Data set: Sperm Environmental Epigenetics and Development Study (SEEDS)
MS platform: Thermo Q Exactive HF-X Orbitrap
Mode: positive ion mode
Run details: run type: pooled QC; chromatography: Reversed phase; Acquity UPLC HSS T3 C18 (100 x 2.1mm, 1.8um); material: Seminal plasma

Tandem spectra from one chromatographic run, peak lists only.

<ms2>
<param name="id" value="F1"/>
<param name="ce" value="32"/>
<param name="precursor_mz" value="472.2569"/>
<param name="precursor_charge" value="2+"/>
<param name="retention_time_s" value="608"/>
<peak_mz>118.054 118.180 428.283 472.257 921.527 922.522</peak_mz>
<height>1 1 1 100 6 2</height>
</ms2>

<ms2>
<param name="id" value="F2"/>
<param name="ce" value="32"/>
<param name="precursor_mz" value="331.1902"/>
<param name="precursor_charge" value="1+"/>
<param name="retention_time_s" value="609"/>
<peak_mz>81.070 129.070 131.085 143.086 145.064 145.101 155.086 157.101 159.083 159.116 169.102 171.080 173.099 183.117 185.097 187.112 197.096 199.112 201.127 211.111 215.106 217.124 267.174 277.160 285.187 295.170 313.180 331.193</peak_mz>
<height>11 12 11 10 10 10 11 11 12 12 13 10 13 12 15 11 10 14 13 15 11 16 10 15 14 36 69 100</height>
</ms2>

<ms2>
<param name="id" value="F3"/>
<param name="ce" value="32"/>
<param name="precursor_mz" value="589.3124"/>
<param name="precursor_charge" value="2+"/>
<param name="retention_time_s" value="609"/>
<peak_mz>87.044 89.060 110.072 111.044 128.395 133.086 147.315 147.338 155.072 177.112 283.175 428.290 446.303 553.338 571.350 589.313 1155.645 1156.613</peak_mz>
<height>2 8 1 1 1 7 1 1 1 2 1 1 1 1 1 100 11 4</height>
</ms2>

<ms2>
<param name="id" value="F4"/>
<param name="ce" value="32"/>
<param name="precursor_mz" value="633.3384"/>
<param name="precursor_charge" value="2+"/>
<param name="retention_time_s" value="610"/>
<peak_mz>89.060 133.086 158.319 158.352 633.339 1243.679 1244.685</peak_mz>
<height>1 1 1 1 100 13 7</height>
</ms2>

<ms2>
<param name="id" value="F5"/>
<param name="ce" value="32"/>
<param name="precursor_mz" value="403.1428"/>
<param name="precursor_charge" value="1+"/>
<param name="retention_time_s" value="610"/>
<peak_mz>79.055 105.071 281.047 297.183 301.141 315.067 315.199 321.185 333.083 339.197 357.204 367.106 367.198 371.183 385.116 385.222 389.160</peak_mz>
<height>3 3 5 5 27 6 5 3 8 8 9 9 5 100 47 3 6</height>
</ms2>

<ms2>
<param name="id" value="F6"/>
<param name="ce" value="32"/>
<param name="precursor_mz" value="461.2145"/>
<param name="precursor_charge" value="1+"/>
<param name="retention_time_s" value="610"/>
<peak_mz>83.047 138.133 152.056 245.117 285.110 355.185 371.135 372.194 373.179 389.137 391.181 397.151 399.213 407.150 415.200 417.193 443.204 461.212</peak_mz>
<height>5 6 9 14 11 14 9 44 66 9 42 10 9 33 14 24 30 100</height>
</ms2>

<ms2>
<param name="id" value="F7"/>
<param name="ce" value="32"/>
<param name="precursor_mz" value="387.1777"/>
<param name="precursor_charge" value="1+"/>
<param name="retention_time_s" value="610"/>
<peak_mz>56.965 81.070 183.033 197.048 247.065 265.076 291.087 299.099 299.200 317.107 341.215 351.204 369.136 387.172</peak_mz>
<height>2 2 2 1 3 2 1 3 2 3 2 1 22 100</height>
</ms2>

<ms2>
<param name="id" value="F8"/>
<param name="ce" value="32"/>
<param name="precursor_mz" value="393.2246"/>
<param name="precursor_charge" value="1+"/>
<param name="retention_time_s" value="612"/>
<peak_mz>375.211 393.225</peak_mz>
<height>2 100</height>
</ms2>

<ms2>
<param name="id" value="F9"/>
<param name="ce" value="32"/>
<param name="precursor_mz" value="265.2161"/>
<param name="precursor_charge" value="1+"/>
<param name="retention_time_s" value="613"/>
<peak_mz>55.054 67.054 69.070 81.070 84.959 93.070 95.086 97.101 107.085 109.101 119.087 121.101 123.117 133.102 135.117 137.133 145.101 149.135 159.116 173.134 175.148 202.984 220.996 229.195 232.995 237.909 251.006 265.214</peak_mz>
<height>7 41 8 65 13 10 100 7 10 68 8 17 36 9 9 10 8 11 8 8 10 10 19 9 10 9 8 100</height>
</ms2>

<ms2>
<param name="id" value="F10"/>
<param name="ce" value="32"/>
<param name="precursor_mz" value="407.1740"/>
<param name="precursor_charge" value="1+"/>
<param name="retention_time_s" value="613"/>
<peak_mz>55.935 72.937 90.946 223.063 241.073 243.088 265.065 267.087 277.050 285.099 301.104 305.085 315.101 319.123 327.114 331.096 333.101 335.099 337.134 345.133 349.107 351.143 353.124 355.139 363.127 371.136 375.214 389.153</peak_mz>
<height>4 4 3 5 4 3 6 7 7 4 4 7 4 36 4 10 5 4 49 21 8 3 5 6 6 48 18 100</height>
</ms2>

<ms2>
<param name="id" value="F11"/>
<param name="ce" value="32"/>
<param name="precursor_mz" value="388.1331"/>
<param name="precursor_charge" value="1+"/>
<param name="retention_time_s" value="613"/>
<peak_mz>226.821 263.072 268.034 277.052 302.804 307.062 318.120 330.104 333.080 352.124 370.140</peak_mz>
<height>11 31 10 25 11 10 29 10 12 16 100</height>
</ms2>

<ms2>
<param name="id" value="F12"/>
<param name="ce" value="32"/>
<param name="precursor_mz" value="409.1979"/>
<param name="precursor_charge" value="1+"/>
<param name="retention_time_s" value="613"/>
<peak_mz>223.064 225.081 241.075 243.092 249.079 259.098 263.092 267.090 277.069 285.096 289.110 293.103 303.167 305.136 307.125 315.128 317.107 321.172 333.137 339.148 347.151 351.147 355.156 373.168 373.267 391.179</peak_mz>
<height>12 5 7 8 6 3 3 9 3 3 4 3 12 2 3 11 10 7 14 3 11 2 12 38 5 100</height>
</ms2>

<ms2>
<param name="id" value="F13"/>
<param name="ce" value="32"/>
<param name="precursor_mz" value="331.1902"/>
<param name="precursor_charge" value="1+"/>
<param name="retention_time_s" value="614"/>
<peak_mz>85.065 117.070 129.070 131.085 143.086 155.084 157.102 159.081 169.102 171.081 173.096 185.097 187.113 195.117 199.111 211.111 215.107 217.126 219.116 229.123 237.128 253.160 255.139 259.147 271.169 277.158 295.169 313.180</peak_mz>
<height>6 8 7 6 7 6 8 17 6 13 6 8 9 8 7 6 7 6 11 9 16 7 10 5 7 10 20 100</height>
</ms2>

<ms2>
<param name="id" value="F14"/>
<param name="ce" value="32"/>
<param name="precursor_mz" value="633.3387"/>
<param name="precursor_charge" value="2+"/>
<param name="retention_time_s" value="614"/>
<peak_mz>89.060 133.087 138.176 158.318 158.351 633.339 1243.682 1244.686</peak_mz>
<height>1 1 1 1 1 100 14 7</height>
</ms2>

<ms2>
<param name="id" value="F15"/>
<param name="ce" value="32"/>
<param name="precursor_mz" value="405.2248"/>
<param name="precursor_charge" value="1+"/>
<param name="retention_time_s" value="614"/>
<peak_mz>185.012 299.094 303.157 315.089 317.088 333.099 335.106 353.102 361.111 369.132 373.198 373.310 387.130 388.132 391.182</peak_mz>
<height>4 2 20 4 10 4 21 3 2 8 100 3 31 3 3</height>
</ms2>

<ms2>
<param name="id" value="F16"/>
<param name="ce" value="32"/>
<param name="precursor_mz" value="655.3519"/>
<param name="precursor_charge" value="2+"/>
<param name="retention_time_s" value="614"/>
<peak_mz>133.086 163.823 177.113 184.072 655.351 1287.715 1288.704</peak_mz>
<height>2 1 1 1 100 12 6</height>
</ms2>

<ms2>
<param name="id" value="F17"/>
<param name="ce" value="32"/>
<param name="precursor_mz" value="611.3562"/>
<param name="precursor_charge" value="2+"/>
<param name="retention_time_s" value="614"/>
<peak_mz>87.044 89.060 90.063 95.049 99.043 109.064 111.044 113.060 133.086 137.060 152.818 152.843 155.070 177.112 195.123 199.097 221.142 239.151 243.122 283.172 287.149 348.299 403.704 944.552 1066.105 1199.671 1200.645 1201.579</peak_mz>
<height>21 100 5 6 5 3 9 10 85 7 6 5 7 23 5 5 4 6 7 3 3 3 3 3 4 52 26 3</height>
</ms2>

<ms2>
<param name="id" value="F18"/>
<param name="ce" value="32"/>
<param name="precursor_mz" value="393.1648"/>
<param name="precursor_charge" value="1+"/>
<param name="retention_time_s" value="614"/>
<peak_mz>375.217</peak_mz>
<height>100</height>
</ms2>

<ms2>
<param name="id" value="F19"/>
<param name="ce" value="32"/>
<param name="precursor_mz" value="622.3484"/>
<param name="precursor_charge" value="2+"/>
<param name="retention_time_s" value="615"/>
<peak_mz>87.044 89.060 111.043 133.086 137.059 146.377 177.113 217.105 243.123 261.130 305.156 349.182 393.208 437.236 481.258 508.685 525.289 741.427 785.391 935.476 979.519 980.527 1023.564 1024.545 1067.572 1068.592 1111.595 1112.643</peak_mz>
<height>33 100 16 81 11 10 14 17 11 31 25 30 33 46 32 10 23 11 15 18 37 12 56 24 49 15 45 14</height>
</ms2>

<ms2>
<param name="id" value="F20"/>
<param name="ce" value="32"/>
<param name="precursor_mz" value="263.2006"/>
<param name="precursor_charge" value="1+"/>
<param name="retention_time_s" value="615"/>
<peak_mz>67.054 69.070 79.054 81.070 83.085 91.054 93.070 95.086 99.080 105.070 107.086 109.101 119.086 121.067 121.101 131.086 133.101 135.117 145.102 147.081 147.117 149.133 161.133 173.132 227.181 235.170 245.153 245.193</peak_mz>
<height>22 13 39 38 13 18 73 42 14 21 60 22 29 15 71 16 30 100 17 13 27 41 18 23 16 16 17 16</height>
</ms2>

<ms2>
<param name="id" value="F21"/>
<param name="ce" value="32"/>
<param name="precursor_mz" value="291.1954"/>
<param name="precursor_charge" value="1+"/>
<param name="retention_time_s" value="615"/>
<peak_mz>79.054 81.070 93.070 95.085 105.070 107.086 117.070 119.085 121.064 121.101 131.086 133.101 145.101 147.117 149.096 157.100 159.117 161.096 171.117 175.112 218.867 220.884 227.179 237.165 245.191 255.174 273.185 291.198</peak_mz>
<height>6 9 9 9 7 8 6 8 5 6 8 8 12 6 11 11 9 10 7 26 19 9 6 6 15 19 100 59</height>
</ms2>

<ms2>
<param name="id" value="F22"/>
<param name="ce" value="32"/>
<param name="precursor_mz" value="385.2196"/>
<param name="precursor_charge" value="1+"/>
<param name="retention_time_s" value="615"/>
<peak_mz>53.909 54.929 61.970 92.996 95.085 211.760 261.043 283.132 333.079 353.177 385.218</peak_mz>
<height>1 1 1 1 2 1 1 4 1 16 100</height>
</ms2>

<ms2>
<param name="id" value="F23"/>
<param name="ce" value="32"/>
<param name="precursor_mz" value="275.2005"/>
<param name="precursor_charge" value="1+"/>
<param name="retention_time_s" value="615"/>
<peak_mz>67.055 69.070 81.070 83.086 84.960 91.054 93.070 95.086 105.070 107.086 117.070 119.086 121.102 131.087 133.101 145.101 147.116 157.102 159.116 161.133 173.134 183.117 197.135 229.075 239.182 257.193 260.906 275.203</peak_mz>
<height>6 3 8 5 6 11 4 9 21 6 4 29 5 8 14 11 24 4 16 11 6 4 3 5 5 6 7 100</height>
</ms2>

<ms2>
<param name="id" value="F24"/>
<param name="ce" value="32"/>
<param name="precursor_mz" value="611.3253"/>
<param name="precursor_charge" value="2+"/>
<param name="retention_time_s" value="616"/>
<peak_mz>87.044 89.060 111.045 113.060 133.086 152.819 155.070 177.112 195.124 283.176 409.196 611.326 1199.663 1200.646</peak_mz>
<height>2 8 1 1 7 1 1 2 1 1 1 100 12 6</height>
</ms2>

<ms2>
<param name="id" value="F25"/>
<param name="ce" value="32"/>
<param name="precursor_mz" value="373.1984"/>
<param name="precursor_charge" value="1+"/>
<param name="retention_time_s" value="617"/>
<peak_mz>355.187 373.198</peak_mz>
<height>3 100</height>
</ms2>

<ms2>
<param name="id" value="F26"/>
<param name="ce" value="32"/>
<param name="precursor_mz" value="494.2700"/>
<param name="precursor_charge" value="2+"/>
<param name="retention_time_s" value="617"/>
<peak_mz>123.558 494.270 965.550 966.550</peak_mz>
<height>1 100 8 3</height>
</ms2>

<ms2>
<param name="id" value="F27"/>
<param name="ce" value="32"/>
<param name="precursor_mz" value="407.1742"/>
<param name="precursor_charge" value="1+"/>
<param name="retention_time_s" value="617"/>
<peak_mz>81.069 130.999 169.012 173.012 174.988 181.013 185.009 203.021 223.064 237.040 241.072 243.088 267.090 276.067 303.085 305.169 307.176 317.098 319.121 321.096 335.116 337.133 345.135 353.133 355.141 371.149 375.214 389.155</peak_mz>
<height>3 4 3 3 3 4 11 7 3 3 4 4 7 5 8 3 3 5 27 5 12 43 17 4 6 29 17 100</height>
</ms2>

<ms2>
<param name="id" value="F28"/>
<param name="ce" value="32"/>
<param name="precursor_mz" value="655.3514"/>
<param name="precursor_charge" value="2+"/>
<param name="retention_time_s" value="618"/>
<peak_mz>133.086 163.821 163.856 428.290 446.304 637.359 655.352 1287.702 1288.711</peak_mz>
<height>2 1 1 1 1 1 100 13 7</height>
</ms2>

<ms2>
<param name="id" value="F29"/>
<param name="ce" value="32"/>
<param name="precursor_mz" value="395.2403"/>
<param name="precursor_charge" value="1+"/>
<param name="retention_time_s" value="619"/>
<peak_mz>63.949 77.969 99.080 116.992 172.046 210.925 279.099 297.106 303.190 315.072 355.191 357.161 375.174 377.161 393.182 395.240</peak_mz>
<height>1 1 1 1 2 1 5 2 2 1 2 1 6 12 1 100</height>
</ms2>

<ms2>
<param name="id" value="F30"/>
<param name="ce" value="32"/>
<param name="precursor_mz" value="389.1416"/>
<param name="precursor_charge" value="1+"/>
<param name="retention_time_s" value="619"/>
<peak_mz>56.965 81.070 99.081 165.022 167.037 171.034 179.039 183.033 185.050 197.049 207.034 247.064 261.078 263.100 265.075 273.080 279.085 291.090 305.106 309.104 351.112 353.130 369.122 371.152 375.176</peak_mz>
<height>10 4 3 7 3 2 4 7 3 4 2 29 3 2 38 43 3 77 5 4 2 7 2 100 2</height>
</ms2>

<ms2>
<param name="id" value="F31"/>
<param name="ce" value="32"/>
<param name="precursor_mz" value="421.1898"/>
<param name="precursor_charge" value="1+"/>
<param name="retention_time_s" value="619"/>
<peak_mz>81.070 165.022 183.032 247.065 265.072 273.080 291.090 305.105 309.098 349.184 353.144 367.190 371.149 375.179 385.196 389.164 403.182 407.174</peak_mz>
<height>3 4 4 3 4 55 100 4 6 5 3 7 29 4 7 94 10 11</height>
</ms2>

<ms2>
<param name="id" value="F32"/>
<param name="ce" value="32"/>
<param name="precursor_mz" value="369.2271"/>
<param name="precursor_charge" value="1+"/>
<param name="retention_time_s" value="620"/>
<peak_mz>67.055 69.070 81.070 109.102 115.076 121.102 147.119 161.134 162.054 187.113 271.171 302.790 333.210 351.196</peak_mz>
<height>48 69 85 73 74 51 86 65 48 45 55 100 60 55</height>
</ms2>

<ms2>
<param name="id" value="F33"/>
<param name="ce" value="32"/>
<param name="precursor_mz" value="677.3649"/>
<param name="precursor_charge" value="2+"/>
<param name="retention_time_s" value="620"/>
<peak_mz>133.085 155.071 169.327 169.353 169.455 677.365 1331.740 1332.738</peak_mz>
<height>1 1 1 1 1 100 14 5</height>
</ms2>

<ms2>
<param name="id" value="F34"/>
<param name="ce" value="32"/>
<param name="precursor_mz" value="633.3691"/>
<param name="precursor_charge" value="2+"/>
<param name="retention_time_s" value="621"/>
<peak_mz>89.060 95.050 99.044 111.044 113.060 131.070 131.726 132.538 133.086 134.090 135.075 137.060 155.071 158.349 177.112 195.124 239.147 243.122 257.625 283.181 287.148 331.176 1243.680 1244.687</peak_mz>
<height>100 6 6 10 9 7 4 4 87 6 3 8 10 4 24 4 4 5 4 5 7 4 45 24</height>
</ms2>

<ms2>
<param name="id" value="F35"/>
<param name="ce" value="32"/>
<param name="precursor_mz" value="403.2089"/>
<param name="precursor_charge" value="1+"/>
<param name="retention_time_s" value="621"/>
<peak_mz>56.965 62.982 105.071 287.055 300.131 301.142 306.066 315.072 321.106 329.110 333.091 353.142 367.193 371.157 385.110 385.210 386.122 389.163 403.203</peak_mz>
<height>3 3 2 2 2 10 4 4 4 5 3 5 6 100 6 4 3 76 78</height>
</ms2>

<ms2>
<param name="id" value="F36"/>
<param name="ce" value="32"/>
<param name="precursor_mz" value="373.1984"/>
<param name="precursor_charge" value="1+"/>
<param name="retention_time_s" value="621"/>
<peak_mz>355.189 373.199</peak_mz>
<height>2 100</height>
</ms2>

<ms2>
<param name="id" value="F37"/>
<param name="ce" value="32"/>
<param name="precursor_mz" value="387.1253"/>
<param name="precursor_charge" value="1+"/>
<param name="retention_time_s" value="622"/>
<peak_mz>55.935 72.937 145.065 159.079 180.994 194.975 202.977 204.995 208.989 219.009 220.988 223.008 229.032 235.006 267.045 269.062 271.082 277.052 279.071 291.071 315.104 317.091 335.096 345.076 355.178 369.115 373.186 387.122</peak_mz>
<height>3 5 4 3 3 3 4 11 2 3 7 2 2 3 7 6 8 4 3 4 8 3 2 3 5 15 14 100</height>
</ms2>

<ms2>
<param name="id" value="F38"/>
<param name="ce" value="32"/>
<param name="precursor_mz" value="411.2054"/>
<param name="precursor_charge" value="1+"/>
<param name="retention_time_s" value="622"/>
<peak_mz>60.081 113.078 173.042 189.006 273.115 291.127 299.130 317.142 331.154 335.155 339.120 349.171 357.170 375.187 393.203 397.132 411.203</peak_mz>
<height>5 3 3 6 5 9 6 11 17 5 5 29 8 15 65 8 100</height>
</ms2>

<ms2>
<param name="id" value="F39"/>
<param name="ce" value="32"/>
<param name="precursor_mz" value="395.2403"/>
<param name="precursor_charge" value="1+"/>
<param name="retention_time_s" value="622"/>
<peak_mz>77.968 116.992 172.047 279.098 355.189 359.154 377.166</peak_mz>
<height>5 6 7 8 17 5 100</height>
</ms2>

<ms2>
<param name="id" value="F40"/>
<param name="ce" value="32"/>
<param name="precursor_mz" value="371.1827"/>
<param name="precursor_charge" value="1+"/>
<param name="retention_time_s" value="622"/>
<peak_mz>56.965 165.024 179.038 183.035 197.051 247.064 261.080 263.100 315.197 327.131 329.110 345.137 347.121 353.163 354.147 371.177</peak_mz>
<height>2 1 1 1 1 1 1 1 1 1 1 1 1 6 1 100</height>
</ms2>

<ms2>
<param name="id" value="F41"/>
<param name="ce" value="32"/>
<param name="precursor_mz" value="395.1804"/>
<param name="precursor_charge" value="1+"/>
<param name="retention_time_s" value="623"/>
<peak_mz>77.968 116.991 172.047 279.096 355.188 377.169 395.177</peak_mz>
<height>1 1 1 1 2 13 100</height>
</ms2>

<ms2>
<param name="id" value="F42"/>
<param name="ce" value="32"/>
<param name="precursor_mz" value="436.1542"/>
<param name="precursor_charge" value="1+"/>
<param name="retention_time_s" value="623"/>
<peak_mz>55.935 72.937 81.071 90.948 139.993 144.957 165.972 199.009 220.989 260.053 262.033 275.036 276.043 280.046 286.064 294.053 301.052 330.092 342.095 344.076 368.115 372.161 386.121 389.156 390.168 400.142 404.133 418.151</peak_mz>
<height>16 7 3 4 4 4 4 5 4 3 13 9 8 4 4 4 11 9 9 5 11 15 100 3 39 5 23 16</height>
</ms2>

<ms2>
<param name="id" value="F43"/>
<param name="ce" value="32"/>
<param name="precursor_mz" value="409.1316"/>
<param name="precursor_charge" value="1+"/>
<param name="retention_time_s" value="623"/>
<peak_mz>132.996 175.006 187.006 189.024 191.001 192.998 205.017 209.029 235.045 239.038 262.179 263.082 281.041 291.070 303.069 305.085 308.184 309.077 319.107 323.094 337.114 341.098 359.115 377.165 389.104 391.119 395.128 409.130</peak_mz>
<height>12 17 44 13 14 11 25 13 14 13 13 12 12 12 12 32 16 14 13 37 30 13 28 82 17 87 96 100</height>
</ms2>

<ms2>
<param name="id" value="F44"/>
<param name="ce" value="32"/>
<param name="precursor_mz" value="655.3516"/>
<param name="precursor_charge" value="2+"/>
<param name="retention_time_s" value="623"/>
<peak_mz>111.045 133.086 143.069 155.070 163.823 163.855 177.112 655.352 1287.702 1288.711</peak_mz>
<height>1 5 1 1 1 1 1 100 13 7</height>
</ms2>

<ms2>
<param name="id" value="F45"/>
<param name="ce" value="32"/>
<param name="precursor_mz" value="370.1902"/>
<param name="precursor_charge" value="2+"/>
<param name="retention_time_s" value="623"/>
<peak_mz>81.070 95.085 107.085 131.085 143.085 145.065 145.100 161.132 171.081 183.032 185.094 201.127 213.128 237.125 247.065 279.174 297.185 298.189 313.145 315.195 316.199 333.205 334.166 334.668 353.143 372.157 389.163 390.164</peak_mz>
<height>7 5 8 6 5 7 5 5 7 5 6 8 22 5 5 11 43 6 6 39 5 11 18 8 33 24 100 15</height>
</ms2>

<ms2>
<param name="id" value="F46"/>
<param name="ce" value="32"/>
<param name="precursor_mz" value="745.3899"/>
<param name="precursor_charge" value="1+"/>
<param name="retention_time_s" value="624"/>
<peak_mz>377.173 395.182 689.361 709.328</peak_mz>
<height>11 100 5 2</height>
</ms2>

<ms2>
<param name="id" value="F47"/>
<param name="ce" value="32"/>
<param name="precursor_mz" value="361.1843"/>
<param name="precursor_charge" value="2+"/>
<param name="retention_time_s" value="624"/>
<peak_mz>81.070 107.085 129.071 143.085 155.087 157.101 163.112 171.081 173.097 187.112 195.117 201.127 213.127 237.164 273.147 279.176 297.184 313.142 315.195 329.101 334.170 334.672 353.143 354.147 371.153 372.158 389.164 390.166</peak_mz>
<height>4 7 3 4 4 3 9 4 3 4 4 4 14 3 4 7 26 4 16 10 9 3 17 4 100 17 34 6</height>
</ms2>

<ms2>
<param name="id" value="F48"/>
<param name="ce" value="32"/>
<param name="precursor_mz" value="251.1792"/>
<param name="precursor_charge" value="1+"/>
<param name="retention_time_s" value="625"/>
<peak_mz>79.055 81.070 91.054 105.070 129.070 131.086 141.070 143.086 145.102 155.086 157.101 167.085 169.101 171.117 181.101 183.117 194.112 195.117 196.125 197.134 207.116 208.124 209.133 210.141 222.143 223.150 233.133 236.158</peak_mz>
<height>8 9 7 7 10 11 12 13 8 21 20 36 31 17 56 31 7 100 8 9 13 9 89 8 12 33 15 9</height>
</ms2>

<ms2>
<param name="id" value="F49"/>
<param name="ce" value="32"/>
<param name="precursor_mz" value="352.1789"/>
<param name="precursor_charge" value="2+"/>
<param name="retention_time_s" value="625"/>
<peak_mz>81.070 99.081 168.091 174.102 182.105 185.097 186.100 200.116 201.128 202.132 204.111 213.128 214.129 217.123 218.126 231.139 232.142 262.169 280.177 297.185 298.188 315.195 316.114 316.199 334.210 371.153 372.156 389.163</peak_mz>
<height>10 11 5 4 5 7 10 5 5 7 5 7 9 6 13 4 10 5 12 8 38 5 4 100 65 38 6 7</height>
</ms2>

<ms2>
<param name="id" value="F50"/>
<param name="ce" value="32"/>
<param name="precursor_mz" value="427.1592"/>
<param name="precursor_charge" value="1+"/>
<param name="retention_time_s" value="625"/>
<peak_mz>95.086 129.070 169.101 265.082 267.047 283.093 289.056 315.077 323.093 335.115 339.078 341.100 343.101 351.110 359.105 371.093 375.170 377.128 395.128 409.148 413.138</peak_mz>
<height>2 3 3 3 2 5 4 4 3 3 2 8 2 3 16 4 3 25 100 38 12</height>
</ms2>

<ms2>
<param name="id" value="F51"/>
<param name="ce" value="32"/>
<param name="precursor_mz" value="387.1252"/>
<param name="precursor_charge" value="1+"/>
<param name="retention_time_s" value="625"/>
<peak_mz>55.934 72.937 145.064 178.979 180.994 192.995 202.978 204.995 220.988 229.030 235.005 243.047 259.041 261.057 267.044 269.061 271.081 273.057 277.051 279.067 291.065 315.104 317.085 345.080 355.175 369.115 373.186 387.124</peak_mz>
<height>3 4 3 3 3 3 4 10 5 3 2 2 3 2 6 5 5 3 3 3 3 6 3 3 4 20 10 100</height>
</ms2>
